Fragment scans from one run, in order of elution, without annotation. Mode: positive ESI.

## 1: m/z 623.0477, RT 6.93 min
• 269.938 = 4
• 331.954 = 6
• 353.953 = 4
• 393.966 = 16
• 413.974 = 9
• 415.973 = 17
• 455.988 = 15
• 457.987 = 6
• 475.995 = 18
• 477.990 = 37
• 540.006 = 100
• 541.008 = 14
• 558.016 = 24
• 559.022 = 7

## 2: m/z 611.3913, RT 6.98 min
• 104.105 = 86
• 145.119 = 45
• 146.984 = 44
• 171.103 = 62
• 209.077 = 44
• 297.164 = 100
• 443.162 = 37
• 487.286 = 35
• 562.311 = 36
• 608.314 = 41

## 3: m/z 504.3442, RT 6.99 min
• 397.169 = 42
• 401.219 = 33
• 443.248 = 45
• 461.262 = 100
• 462.278 = 75
• 501.313 = 63

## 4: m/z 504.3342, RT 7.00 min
• 104.108 = 15
• 133.088 = 6
• 252.032 = 10
• 327.212 = 6
• 383.209 = 13
• 397.226 = 8
• 424.288 = 8
• 443.245 = 8
• 461.263 = 100
• 462.269 = 33
• 501.322 = 6
• 501.821 = 7

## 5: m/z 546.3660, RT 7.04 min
• 104.106 = 31
• 105.110 = 6
• 146.981 = 14
• 184.070 = 5
• 341.308 = 25
• 342.310 = 6
• 355.215 = 6
• 487.279 = 100
• 488.279 = 31
• 544.341 = 4
• 546.359 = 11

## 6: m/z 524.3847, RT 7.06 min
• 86.096 = 7
• 104.106 = 33
• 105.109 = 2
• 124.999 = 7
• 166.061 = 2
• 184.072 = 100
• 185.075 = 6
• 258.109 = 2
• 341.304 = 4
• 506.359 = 4

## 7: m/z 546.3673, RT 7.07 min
• 86.096 = 4
• 104.106 = 52
• 105.110 = 2
• 146.980 = 17
• 162.945 = 1
• 184.071 = 2
• 216.979 = 1
• 341.304 = 18
• 342.309 = 7
• 443.254 = 3
• 487.279 = 100
• 488.282 = 28
• 489.286 = 6
• 506.361 = 3

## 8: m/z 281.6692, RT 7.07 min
• 86.096 = 19
• 104.106 = 61
• 112.991 = 49
• 118.921 = 11
• 124.999 = 21
• 130.999 = 17
• 136.930 = 18
• 162.945 = 44
• 166.061 = 11
• 180.955 = 20
• 184.072 = 100
• 192.955 = 19
• 210.968 = 18
• 254.995 = 8

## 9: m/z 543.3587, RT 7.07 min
• 86.095 = 3
• 104.106 = 67
• 105.108 = 3
• 146.979 = 3
• 341.303 = 9
• 342.308 = 2
• 373.190 = 2
• 487.279 = 100
• 488.282 = 15
• 506.288 = 2
• 506.355 = 7
• 507.358 = 2
• 513.807 = 5
• 514.307 = 5

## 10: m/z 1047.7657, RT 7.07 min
• 104.105 = 16
• 184.074 = 3
• 506.361 = 2
• 524.370 = 100
• 525.374 = 27
• 526.373 = 3
• 546.354 = 8
• 547.352 = 3
• 627.467 = 2
• 628.473 = 2
• 675.010 = 1
• 780.545 = 2

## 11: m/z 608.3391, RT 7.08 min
• 104.106 = 100
• 105.109 = 10
• 180.952 = 7
• 465.222 = 9
• 477.228 = 15
• 487.276 = 17
• 488.283 = 29
• 503.238 = 10
• 506.287 = 24
• 507.296 = 17
• 510.768 = 13
• 546.371 = 7
• 562.327 = 16
• 563.319 = 7

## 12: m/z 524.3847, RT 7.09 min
• 86.096 = 8
• 104.106 = 33
• 105.109 = 2
• 124.999 = 7
• 166.061 = 2
• 184.072 = 100
• 185.075 = 6
• 258.108 = 2
• 341.304 = 4
• 506.360 = 3
• 507.363 = 1

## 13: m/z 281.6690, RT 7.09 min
• 86.096 = 23
• 104.107 = 51
• 112.991 = 48
• 118.920 = 9
• 124.998 = 23
• 131.001 = 27
• 136.929 = 21
• 154.940 = 16
• 162.945 = 23
• 180.954 = 18
• 184.072 = 100
• 192.958 = 11
• 198.963 = 9
• 210.969 = 18

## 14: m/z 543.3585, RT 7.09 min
• 86.095 = 5
• 104.106 = 68
• 105.112 = 3
• 146.982 = 5
• 341.304 = 5
• 342.310 = 2
• 487.278 = 100
• 488.283 = 18
• 506.293 = 3
• 506.363 = 4
• 507.362 = 2
• 513.811 = 4
• 514.305 = 2
• 514.821 = 3

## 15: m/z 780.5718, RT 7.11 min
• 86.095 = 6
• 104.107 = 7
• 146.980 = 16
• 184.072 = 100
• 185.075 = 6
• 465.233 = 4
• 575.491 = 7
• 597.485 = 11
• 598.497 = 7
• 598.548 = 5
• 721.479 = 23
• 722.479 = 9
• 722.550 = 4
• 723.483 = 6

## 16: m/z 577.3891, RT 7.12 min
• 89.059 = 50
• 103.073 = 66
• 104.107 = 52
• 161.118 = 59
• 184.074 = 100
• 241.107 = 48
• 531.460 = 47
• 575.488 = 48

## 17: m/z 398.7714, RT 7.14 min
• 95.087 = 5
• 162.946 = 6
• 163.012 = 10
• 181.029 = 6
• 184.072 = 9
• 242.905 = 6
• 313.205 = 8
• 319.194 = 100
• 320.191 = 15
• 321.205 = 5
• 331.217 = 8
• 337.203 = 71
• 338.208 = 33
• 339.218 = 9

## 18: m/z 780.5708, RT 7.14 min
• 86.095 = 6
• 104.106 = 3
• 146.980 = 20
• 184.071 = 100
• 478.335 = 6
• 506.368 = 3
• 575.497 = 9
• 576.512 = 6
• 597.485 = 18
• 598.493 = 11
• 599.503 = 7
• 721.479 = 20
• 722.479 = 11
• 723.488 = 7

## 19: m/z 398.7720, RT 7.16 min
• 86.096 = 10
• 162.947 = 14
• 163.015 = 26
• 313.201 = 7
• 314.205 = 6
• 319.193 = 58
• 320.194 = 7
• 321.210 = 12
• 331.216 = 13
• 337.204 = 100
• 338.209 = 23
• 339.221 = 12
• 355.214 = 6
• 357.224 = 7

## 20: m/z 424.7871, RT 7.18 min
• 86.095 = 10
• 109.101 = 7
• 124.997 = 7
• 184.078 = 6
• 323.223 = 6
• 343.193 = 100
• 344.201 = 18
• 345.200 = 14
• 361.208 = 15
• 401.161 = 6

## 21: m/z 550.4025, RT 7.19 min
• 86.096 = 17
• 104.106 = 64
• 124.997 = 15
• 164.116 = 6
• 184.072 = 100
• 185.076 = 8
• 258.108 = 12
• 277.227 = 5
• 337.195 = 6
• 461.238 = 6
• 532.361 = 5
• 548.455 = 5

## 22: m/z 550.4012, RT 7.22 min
• 104.108 = 40
• 124.999 = 15
• 184.072 = 100
• 194.118 = 5
• 262.933 = 7
• 293.285 = 5
• 479.239 = 5
• 532.375 = 5
• 548.682 = 6

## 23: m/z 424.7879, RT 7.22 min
• 86.099 = 5
• 169.097 = 5
• 319.197 = 6
• 337.202 = 10
• 343.194 = 100
• 344.199 = 15
• 345.209 = 8
• 361.204 = 21
• 362.210 = 6

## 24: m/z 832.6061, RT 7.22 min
• 184.071 = 100
• 185.074 = 8
• 478.323 = 6
• 575.512 = 6
• 627.529 = 7
• 647.521 = 6
• 649.521 = 26
• 650.523 = 18
• 651.531 = 6
• 773.515 = 18
• 774.515 = 17
• 775.518 = 7
• 776.594 = 8
• 830.591 = 9

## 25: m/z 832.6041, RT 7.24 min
• 146.979 = 18
• 184.073 = 100
• 216.922 = 6
• 502.330 = 8
• 504.350 = 6
• 575.504 = 8
• 576.255 = 8
• 649.518 = 28
• 650.532 = 17
• 652.592 = 8
• 773.518 = 18
• 774.517 = 14
• 776.514 = 6
• 780.553 = 8

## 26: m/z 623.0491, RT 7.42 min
• 331.952 = 7
• 351.960 = 5
• 353.955 = 4
• 354.936 = 4
• 393.970 = 15
• 413.980 = 10
• 415.971 = 10
• 455.985 = 15
• 475.994 = 21
• 477.987 = 25
• 478.983 = 6
• 540.007 = 100
• 541.012 = 9
• 558.018 = 29

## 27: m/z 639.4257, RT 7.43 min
• 335.210 = 100

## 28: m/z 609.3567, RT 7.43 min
• 133.088 = 29
• 200.955 = 27
• 503.345 = 26
• 606.400 = 100
• 606.896 = 76

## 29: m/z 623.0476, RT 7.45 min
• 125.990 = 5
• 331.953 = 9
• 353.956 = 6
• 393.971 = 16
• 413.974 = 10
• 415.973 = 7
• 455.985 = 14
• 457.991 = 5
• 475.993 = 16
• 477.989 = 31
• 540.007 = 100
• 541.008 = 11
• 558.017 = 25
• 559.018 = 5

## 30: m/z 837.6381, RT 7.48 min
• 86.098 = 11
• 146.979 = 11
• 184.071 = 100
• 575.503 = 19
• 576.511 = 11
• 650.523 = 16
• 653.619 = 11
• 774.528 = 12
• 780.550 = 29
• 781.551 = 14
• 833.583 = 15
• 834.596 = 26
• 835.605 = 14
• 835.664 = 18

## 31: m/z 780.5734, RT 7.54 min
• 86.095 = 8
• 146.980 = 45
• 184.073 = 100
• 478.326 = 6
• 575.502 = 16
• 576.507 = 7
• 597.485 = 42
• 598.495 = 16
• 599.500 = 11
• 600.500 = 7
• 721.479 = 46
• 722.490 = 24
• 723.493 = 15
• 724.492 = 11

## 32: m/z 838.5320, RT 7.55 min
• 146.982 = 9
• 184.073 = 100
• 185.075 = 9
• 577.509 = 13
• 651.527 = 8
• 775.528 = 8
• 776.598 = 14
• 778.607 = 8
• 780.552 = 12
• 781.554 = 10
• 782.565 = 8
• 783.569 = 7
• 835.598 = 10
• 836.602 = 9

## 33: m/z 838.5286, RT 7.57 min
• 86.096 = 13
• 146.982 = 10
• 184.071 = 100
• 575.505 = 14
• 721.466 = 10
• 776.583 = 10
• 780.563 = 26
• 781.553 = 23
• 782.566 = 14
• 834.594 = 19
• 835.597 = 20
• 835.644 = 16
• 836.609 = 18
• 836.669 = 13

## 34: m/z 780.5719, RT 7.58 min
• 86.096 = 15
• 146.981 = 50
• 184.072 = 100
• 185.074 = 5
• 575.501 = 12
• 576.509 = 5
• 577.515 = 6
• 597.484 = 39
• 598.491 = 19
• 599.497 = 18
• 721.480 = 45
• 722.480 = 17
• 723.491 = 13
• 724.489 = 4

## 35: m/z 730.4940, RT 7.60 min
• 147.099 = 5
• 184.072 = 100
• 339.293 = 6
• 377.263 = 7
• 392.292 = 5
• 496.333 = 5
• 589.549 = 5
• 725.644 = 5

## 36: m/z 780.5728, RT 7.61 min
• 86.095 = 12
• 146.980 = 44
• 184.072 = 100
• 575.505 = 17
• 576.511 = 6
• 577.515 = 7
• 597.487 = 32
• 598.486 = 18
• 598.545 = 4
• 599.502 = 9
• 721.481 = 34
• 722.485 = 16
• 723.493 = 12
• 724.497 = 9

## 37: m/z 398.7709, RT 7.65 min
• 86.096 = 22
• 124.998 = 13
• 163.014 = 24
• 181.024 = 6
• 295.191 = 6
• 319.194 = 58
• 320.198 = 13
• 321.210 = 21
• 331.215 = 14
• 337.203 = 100
• 338.209 = 19
• 339.218 = 22
• 340.223 = 12
• 355.216 = 11

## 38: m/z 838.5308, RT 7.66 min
• 146.979 = 14
• 184.073 = 100
• 185.075 = 13
• 577.528 = 9
• 651.529 = 11
• 775.513 = 11
• 776.595 = 20
• 780.556 = 33
• 781.554 = 26
• 782.566 = 14
• 834.600 = 17
• 835.600 = 15
• 835.661 = 11
• 836.616 = 18

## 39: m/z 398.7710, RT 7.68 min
• 86.096 = 19
• 124.999 = 8
• 163.016 = 9
• 184.073 = 14
• 295.194 = 15
• 313.205 = 8
• 319.194 = 72
• 320.199 = 12
• 321.210 = 15
• 331.213 = 6
• 337.204 = 100
• 338.208 = 15
• 339.216 = 19
• 355.214 = 10

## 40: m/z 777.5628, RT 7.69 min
• 86.096 = 7
• 184.072 = 100
• 185.074 = 9
• 597.484 = 25
• 598.485 = 15
• 721.476 = 70
• 722.490 = 25
• 723.492 = 17
• 758.650 = 7
• 773.593 = 7
• 773.689 = 7
• 774.592 = 17
• 774.648 = 13
• 775.617 = 10

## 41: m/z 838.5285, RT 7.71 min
• 184.072 = 100
• 575.511 = 13
• 576.502 = 8
• 652.599 = 9
• 653.597 = 9
• 775.516 = 11
• 776.584 = 11
• 777.610 = 10
• 780.546 = 21
• 781.547 = 21
• 782.568 = 21
• 834.604 = 12
• 835.604 = 13
• 836.616 = 22

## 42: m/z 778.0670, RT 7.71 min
• 86.094 = 18
• 146.980 = 8
• 177.112 = 8
• 184.072 = 80
• 503.335 = 8
• 597.489 = 30
• 598.487 = 11
• 721.481 = 100
• 722.481 = 33
• 722.555 = 9
• 723.495 = 33
• 774.594 = 19
• 775.560 = 15
• 776.529 = 10

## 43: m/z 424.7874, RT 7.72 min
• 86.096 = 14
• 162.946 = 9
• 163.014 = 20
• 166.064 = 7
• 184.077 = 7
• 240.031 = 8
• 284.154 = 8
• 323.222 = 12
• 343.194 = 100
• 344.194 = 14
• 345.209 = 26
• 361.201 = 24
• 362.212 = 11
• 417.313 = 12

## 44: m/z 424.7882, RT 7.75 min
• 86.095 = 14
• 124.997 = 12
• 163.015 = 17
• 166.061 = 6
• 208.084 = 5
• 264.262 = 8
• 339.214 = 6
• 343.152 = 6
• 343.194 = 100
• 344.201 = 24
• 345.213 = 21
• 361.208 = 20
• 362.205 = 5
• 363.229 = 6

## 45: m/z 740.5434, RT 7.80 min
• 91.052 = 4
• 133.102 = 3
• 159.114 = 4
• 184.071 = 100
• 185.077 = 8
• 239.241 = 5
• 313.273 = 6
• 330.279 = 3
• 331.278 = 3
• 361.275 = 5
• 599.506 = 28
• 600.514 = 8
• 601.507 = 9
• 603.532 = 10

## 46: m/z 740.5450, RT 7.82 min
• 86.094 = 5
• 184.072 = 100
• 185.073 = 13
• 306.287 = 4
• 313.273 = 6
• 330.272 = 6
• 561.206 = 4
• 599.500 = 41
• 600.505 = 16
• 601.505 = 5
• 603.549 = 8

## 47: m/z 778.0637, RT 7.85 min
• 86.096 = 5
• 184.073 = 100
• 323.203 = 6
• 597.485 = 9
• 598.491 = 17
• 599.510 = 7
• 721.475 = 74
• 721.939 = 5
• 722.478 = 34
• 723.490 = 37
• 724.490 = 10
• 774.616 = 9
• 775.600 = 6
• 776.528 = 5

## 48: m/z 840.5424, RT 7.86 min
• 146.980 = 7
• 184.071 = 100
• 575.503 = 9
• 577.525 = 11
• 721.477 = 17
• 722.482 = 7
• 723.500 = 12
• 777.595 = 8
• 778.603 = 7
• 780.548 = 32
• 781.552 = 19
• 782.572 = 27
• 836.632 = 8
• 837.624 = 10

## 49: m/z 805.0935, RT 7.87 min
• 146.984 = 3
• 184.072 = 100
• 185.074 = 6
• 487.327 = 2
• 690.382 = 2
• 749.505 = 3
• 758.561 = 3
• 780.546 = 7
• 782.564 = 3
• 785.584 = 2
• 801.689 = 15
• 802.545 = 5
• 802.698 = 7
• 803.549 = 5

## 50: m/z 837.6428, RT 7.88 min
• 86.096 = 11
• 146.981 = 10
• 184.071 = 100
• 597.489 = 8
• 650.522 = 10
• 651.530 = 9
• 775.530 = 12
• 780.548 = 21
• 781.564 = 12
• 782.561 = 9
• 833.581 = 12
• 834.595 = 22
• 835.603 = 16
• 835.669 = 12

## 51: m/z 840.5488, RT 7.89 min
• 184.073 = 100
• 185.077 = 12
• 575.511 = 9
• 577.518 = 11
• 597.504 = 10
• 721.483 = 17
• 722.477 = 9
• 778.602 = 7
• 780.549 = 50
• 781.551 = 20
• 782.565 = 35
• 783.571 = 19
• 836.615 = 19
• 837.618 = 15

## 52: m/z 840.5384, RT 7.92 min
• 184.073 = 100
• 577.519 = 8
• 597.482 = 8
• 721.484 = 19
• 722.485 = 8
• 723.499 = 7
• 777.589 = 9
• 780.551 = 32
• 781.564 = 18
• 782.568 = 29
• 783.567 = 15
• 837.627 = 9
• 838.503 = 8
• 838.626 = 8

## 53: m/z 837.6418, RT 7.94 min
• 86.095 = 6
• 146.979 = 12
• 184.072 = 100
• 651.523 = 7
• 775.518 = 11
• 776.531 = 6
• 776.588 = 11
• 780.550 = 15
• 781.560 = 8
• 782.564 = 13
• 833.582 = 10
• 834.595 = 18
• 835.598 = 11
• 835.660 = 10

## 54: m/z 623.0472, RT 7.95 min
• 349.962 = 6
• 351.957 = 6
• 393.970 = 12
• 413.980 = 16
• 415.970 = 10
• 455.989 = 12
• 457.986 = 6
• 475.994 = 20
• 477.988 = 34
• 478.984 = 5
• 540.005 = 100
• 541.011 = 15
• 558.018 = 27
• 559.019 = 5

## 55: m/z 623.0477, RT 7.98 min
• 287.946 = 5
• 331.951 = 9
• 351.964 = 9
• 393.967 = 15
• 413.974 = 9
• 415.970 = 11
• 455.986 = 13
• 457.990 = 5
• 475.996 = 14
• 477.991 = 38
• 478.996 = 6
• 540.008 = 100
• 541.012 = 16
• 558.016 = 26

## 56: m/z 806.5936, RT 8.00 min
• 184.072 = 100
• 185.073 = 3
• 524.377 = 1
• 748.495 = 1
• 780.554 = 3
• 782.567 = 2
• 802.545 = 1
• 802.678 = 1
• 803.703 = 1
• 804.549 = 4
• 804.638 = 1

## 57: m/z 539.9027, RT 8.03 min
• 86.095 = 5
• 319.194 = 36
• 321.206 = 14
• 331.215 = 7
• 337.200 = 28
• 339.219 = 28
• 357.227 = 7
• 398.758 = 8
• 399.768 = 11
• 400.264 = 5
• 478.328 = 100
• 479.333 = 28
• 502.329 = 8
• 504.346 = 6

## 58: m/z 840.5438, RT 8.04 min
• 146.980 = 6
• 184.072 = 100
• 185.075 = 6
• 577.517 = 5
• 597.484 = 7
• 721.490 = 7
• 722.491 = 6
• 723.487 = 8
• 780.549 = 23
• 781.550 = 14
• 782.562 = 12
• 783.571 = 22
• 836.628 = 8
• 837.616 = 18

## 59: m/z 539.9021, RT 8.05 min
• 319.194 = 21
• 321.211 = 21
• 337.203 = 46
• 338.210 = 15
• 339.218 = 45
• 340.220 = 10
• 357.227 = 10
• 398.759 = 17
• 399.296 = 10
• 478.327 = 100
• 479.325 = 21
• 480.333 = 12
• 502.330 = 11
• 537.323 = 8

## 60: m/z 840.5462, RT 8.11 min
• 146.981 = 8
• 184.073 = 100
• 185.074 = 11
• 721.479 = 9
• 723.488 = 9
• 725.562 = 12
• 777.593 = 5
• 780.554 = 28
• 781.553 = 10
• 782.569 = 17
• 783.571 = 12
• 836.649 = 5
• 837.625 = 8
• 838.627 = 7

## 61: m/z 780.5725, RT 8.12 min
• 86.095 = 6
• 146.981 = 26
• 184.072 = 100
• 185.077 = 4
• 575.508 = 5
• 577.517 = 5
• 597.488 = 13
• 598.488 = 8
• 599.498 = 9
• 600.508 = 6
• 721.480 = 18
• 722.480 = 5
• 723.494 = 16
• 724.500 = 5

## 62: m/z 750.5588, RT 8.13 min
• 184.073 = 28
• 361.273 = 25
• 362.275 = 10
• 364.256 = 33
• 365.262 = 8
• 385.273 = 100
• 386.276 = 35
• 392.293 = 14
• 607.512 = 12
• 666.493 = 9
• 694.520 = 14
• 725.560 = 25
• 726.564 = 16
• 748.535 = 14

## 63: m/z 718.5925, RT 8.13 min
• 89.060 = 14
• 168.107 = 5
• 184.072 = 100
• 185.076 = 16
• 337.191 = 5
• 502.336 = 6
• 666.483 = 8

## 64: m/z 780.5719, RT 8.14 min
• 86.095 = 6
• 146.980 = 22
• 184.072 = 100
• 185.076 = 5
• 575.509 = 5
• 577.514 = 5
• 597.484 = 13
• 598.489 = 5
• 599.500 = 10
• 600.503 = 5
• 721.476 = 16
• 722.486 = 9
• 723.493 = 12
• 724.497 = 5

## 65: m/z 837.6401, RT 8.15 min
• 146.980 = 9
• 184.072 = 100
• 650.518 = 6
• 651.532 = 7
• 652.599 = 6
• 775.525 = 12
• 776.525 = 7
• 776.589 = 9
• 780.554 = 16
• 782.583 = 8
• 834.597 = 16
• 835.599 = 10
• 835.670 = 9
• 837.630 = 8

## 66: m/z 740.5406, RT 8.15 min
• 89.058 = 4
• 125.000 = 3
• 133.084 = 3
• 184.072 = 100
• 185.074 = 5
• 313.270 = 6
• 542.491 = 3
• 543.496 = 3
• 599.505 = 11
• 600.502 = 6
• 603.532 = 13
• 666.474 = 7
• 681.479 = 3
• 725.559 = 10

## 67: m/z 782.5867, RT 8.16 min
• 86.096 = 3
• 146.980 = 13
• 184.072 = 100
• 185.075 = 6
• 575.502 = 3
• 597.486 = 6
• 598.489 = 3
• 599.499 = 6
• 600.504 = 2
• 721.478 = 7
• 722.479 = 3
• 723.491 = 8
• 724.497 = 3
• 780.553 = 14

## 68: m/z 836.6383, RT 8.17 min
• 146.980 = 16
• 184.072 = 100
• 649.514 = 8
• 651.532 = 12
• 773.510 = 9
• 774.511 = 8
• 775.524 = 8
• 776.590 = 11
• 780.554 = 14
• 781.548 = 6
• 782.569 = 8
• 832.587 = 16
• 833.592 = 11
• 834.593 = 25

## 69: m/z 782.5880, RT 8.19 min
• 86.095 = 2
• 146.981 = 12
• 184.072 = 100
• 185.075 = 4
• 597.485 = 6
• 598.487 = 3
• 599.500 = 6
• 666.477 = 2
• 721.477 = 7
• 722.479 = 3
• 723.491 = 7
• 724.502 = 3
• 725.556 = 2
• 780.553 = 12

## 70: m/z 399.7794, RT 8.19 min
• 86.095 = 40
• 124.996 = 12
• 163.013 = 21
• 184.074 = 42
• 264.266 = 11
• 313.203 = 24
• 319.195 = 77
• 320.194 = 22
• 321.205 = 34
• 322.213 = 16
• 337.203 = 100
• 338.210 = 17
• 339.220 = 87
• 357.226 = 12

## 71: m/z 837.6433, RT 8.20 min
• 146.980 = 6
• 184.072 = 100
• 185.074 = 6
• 651.530 = 12
• 652.603 = 7
• 666.484 = 5
• 775.525 = 8
• 777.589 = 6
• 780.557 = 12
• 782.573 = 11
• 833.577 = 9
• 834.596 = 24
• 835.604 = 19
• 835.668 = 10

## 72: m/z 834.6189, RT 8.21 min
• 146.980 = 8
• 184.072 = 100
• 185.075 = 6
• 649.515 = 12
• 650.537 = 8
• 651.531 = 12
• 652.602 = 5
• 773.502 = 13
• 774.511 = 7
• 775.523 = 12
• 776.531 = 4
• 776.600 = 6
• 780.548 = 6
• 832.582 = 25

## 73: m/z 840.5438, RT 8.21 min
• 184.072 = 100
• 185.076 = 8
• 577.523 = 5
• 666.488 = 5
• 723.492 = 8
• 725.557 = 12
• 777.595 = 5
• 780.549 = 24
• 781.560 = 13
• 782.572 = 25
• 783.569 = 10
• 836.610 = 16
• 837.621 = 13
• 837.710 = 7

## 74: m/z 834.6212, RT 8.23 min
• 86.096 = 5
• 146.981 = 12
• 184.072 = 100
• 185.074 = 6
• 649.513 = 15
• 650.520 = 7
• 651.537 = 9
• 652.534 = 4
• 773.505 = 12
• 774.508 = 4
• 775.528 = 7
• 776.536 = 4
• 776.596 = 7
• 832.581 = 17

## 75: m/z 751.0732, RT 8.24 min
• 184.072 = 46
• 361.273 = 32
• 362.279 = 19
• 364.259 = 29
• 385.272 = 100
• 386.277 = 25
• 392.290 = 15
• 607.514 = 14
• 611.532 = 22
• 612.538 = 18
• 694.515 = 15
• 725.550 = 39
• 726.563 = 14
• 748.524 = 15

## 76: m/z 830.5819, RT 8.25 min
• 86.096 = 9
• 146.981 = 5
• 184.073 = 100
• 185.073 = 6
• 478.322 = 6
• 627.526 = 5
• 649.520 = 17
• 650.521 = 7
• 651.522 = 8
• 773.508 = 23
• 774.510 = 8
• 775.526 = 16
• 776.524 = 5
• 776.598 = 7

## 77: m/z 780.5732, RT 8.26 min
• 86.096 = 5
• 146.981 = 20
• 184.072 = 100
• 185.074 = 4
• 577.521 = 5
• 597.484 = 11
• 598.487 = 5
• 599.500 = 11
• 600.501 = 4
• 721.479 = 11
• 722.479 = 6
• 723.490 = 11
• 724.494 = 4
• 725.558 = 3

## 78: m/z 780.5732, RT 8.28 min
• 86.096 = 5
• 146.981 = 18
• 184.072 = 100
• 185.076 = 3
• 575.502 = 4
• 577.522 = 4
• 597.488 = 12
• 598.486 = 5
• 599.500 = 10
• 721.478 = 11
• 722.479 = 6
• 723.491 = 14
• 724.504 = 4
• 725.555 = 4

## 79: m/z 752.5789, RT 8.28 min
• 184.072 = 100
• 361.270 = 19
• 362.275 = 7
• 364.264 = 4
• 386.275 = 8
• 392.285 = 5
• 484.284 = 3
• 666.475 = 3
• 694.513 = 9
• 725.556 = 24
• 726.565 = 8
• 749.526 = 4
• 750.053 = 3
• 751.060 = 6

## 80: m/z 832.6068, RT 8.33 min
• 86.094 = 6
• 146.981 = 13
• 184.072 = 100
• 185.073 = 5
• 649.515 = 13
• 650.530 = 7
• 651.538 = 13
• 652.592 = 5
• 773.512 = 10
• 774.517 = 8
• 775.522 = 12
• 776.538 = 5
• 776.587 = 11
• 830.565 = 5

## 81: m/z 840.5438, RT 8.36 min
• 86.097 = 5
• 184.072 = 100
• 185.077 = 8
• 577.521 = 5
• 721.483 = 6
• 725.556 = 8
• 778.602 = 6
• 780.557 = 17
• 781.551 = 6
• 782.563 = 17
• 783.562 = 12
• 836.609 = 16
• 837.620 = 11
• 838.622 = 5

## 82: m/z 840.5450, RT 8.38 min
• 146.980 = 5
• 184.072 = 100
• 185.075 = 7
• 577.512 = 5
• 721.477 = 4
• 723.494 = 4
• 725.559 = 6
• 780.556 = 10
• 781.556 = 4
• 782.568 = 16
• 783.567 = 7
• 836.612 = 8
• 836.659 = 5
• 837.622 = 8

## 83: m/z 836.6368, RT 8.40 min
• 86.094 = 5
• 146.981 = 14
• 184.072 = 100
• 651.529 = 11
• 652.603 = 5
• 773.513 = 5
• 775.523 = 9
• 776.591 = 9
• 777.604 = 5
• 780.555 = 10
• 782.567 = 5
• 832.578 = 8
• 833.575 = 8
• 834.599 = 19

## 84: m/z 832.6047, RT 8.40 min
• 86.095 = 8
• 146.980 = 20
• 184.072 = 100
• 185.077 = 7
• 649.521 = 14
• 650.520 = 7
• 651.527 = 12
• 771.497 = 6
• 773.511 = 14
• 774.503 = 5
• 775.523 = 9
• 776.523 = 7
• 776.599 = 7
• 830.565 = 5

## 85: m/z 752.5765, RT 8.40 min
• 133.082 = 4
• 184.072 = 100
• 253.152 = 3
• 361.271 = 19
• 362.281 = 6
• 385.273 = 4
• 386.271 = 3
• 392.297 = 9
• 393.294 = 3
• 611.533 = 10
• 666.478 = 3
• 694.514 = 6
• 725.551 = 6
• 726.558 = 5

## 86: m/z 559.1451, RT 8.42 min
• 224.063 = 22
• 266.991 = 30
• 281.170 = 100
• 282.049 = 25
• 283.183 = 22
• 355.070 = 23
• 356.074 = 43
• 357.061 = 56
• 502.330 = 25

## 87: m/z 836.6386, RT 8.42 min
• 146.981 = 11
• 184.073 = 100
• 185.077 = 6
• 649.515 = 4
• 651.530 = 8
• 652.599 = 4
• 775.531 = 5
• 776.534 = 4
• 776.593 = 7
• 780.564 = 4
• 782.565 = 7
• 832.581 = 7
• 833.581 = 5
• 834.596 = 17

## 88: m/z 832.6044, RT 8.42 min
• 86.094 = 5
• 146.980 = 13
• 184.072 = 100
• 185.073 = 6
• 649.518 = 11
• 651.527 = 9
• 652.541 = 5
• 652.599 = 5
• 773.505 = 8
• 774.512 = 4
• 775.523 = 13
• 776.600 = 11
• 828.562 = 5
• 830.557 = 6

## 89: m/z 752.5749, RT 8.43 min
• 184.072 = 100
• 307.298 = 4
• 361.274 = 37
• 362.279 = 16
• 385.270 = 11
• 386.278 = 10
• 392.292 = 12
• 608.511 = 5
• 611.537 = 10
• 693.465 = 4
• 694.507 = 7
• 725.558 = 13
• 726.553 = 9
• 750.535 = 6

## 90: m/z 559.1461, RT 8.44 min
• 223.062 = 50
• 281.173 = 100
• 283.054 = 67
• 287.007 = 50
• 335.234 = 54
• 357.067 = 47
• 545.174 = 40
• 557.382 = 65
• 557.463 = 50

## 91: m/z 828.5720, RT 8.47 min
• 86.096 = 10
• 146.982 = 19
• 184.072 = 100
• 185.076 = 4
• 629.564 = 4
• 645.483 = 14
• 647.491 = 5
• 649.521 = 18
• 651.543 = 6
• 769.480 = 12
• 770.483 = 6
• 772.492 = 4
• 773.502 = 12
• 775.527 = 7

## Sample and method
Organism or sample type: Homo sapiens
MS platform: maXis
Material: blood serum
Clinical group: inflammatory bowel disease
Data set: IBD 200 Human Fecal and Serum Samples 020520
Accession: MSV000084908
